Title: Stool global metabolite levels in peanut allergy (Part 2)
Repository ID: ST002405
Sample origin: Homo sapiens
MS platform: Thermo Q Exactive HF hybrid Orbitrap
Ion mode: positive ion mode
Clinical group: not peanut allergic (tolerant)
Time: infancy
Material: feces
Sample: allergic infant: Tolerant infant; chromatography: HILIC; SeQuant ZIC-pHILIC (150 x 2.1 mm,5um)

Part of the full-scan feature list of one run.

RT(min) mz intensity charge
0.17 224.186 1.0e5 1
0.19 171.150 5.8e5 -
0.19 151.097 1.9e5 -
0.19 168.123 1.6e5 -
0.19 130.160 1.3e5 -
0.22 123.056 1.6e5 -
0.25 72.082 6.0e5 -
0.25 128.071 2.1e5 -
0.36 121.065 1.2e5 -
0.44 112.088 1.7e5 1
0.46 130.087 2.1e5 -
0.66 234.078 9.8e4 1
0.68 138.092 1.5e5 -
0.81 338.340 1.2e5 -
0.83 138.092 1.2e5 -
0.96 234.078 1.2e5 -
1.21 130.087 1.2e5 -
1.29 213.099 9.6e4 -
1.45 338.342 1.5e5 -
1.57 234.078 1.5e5 -
1.57 213.099 1.0e5 -
1.57 354.286 9.6e4 -
1.77 112.087 1.3e5 1
1.79 146.981 5.8e5 1
1.79 338.341 1.8e5 -
1.79 130.087 1.1e5 -
1.99 234.078 1.7e5 -
2.15 139.018 2.1e5 -
2.15 234.918 9.1e4 -
2.35 152.128 4.5e5 -
2.37 168.946 6.5e5 -
2.39 105.043 1.4e5 -
2.61 234.078 3.8e5 1
2.66 171.113 6.7e5 -
2.77 531.410 3.2e5 1
2.77 362.341 1.4e5 1
2.82 366.374 3.0e5 1
2.82 452.322 2.6e5 1
2.82 300.701 2.0e5 -
2.82 354.338 1.8e5 1
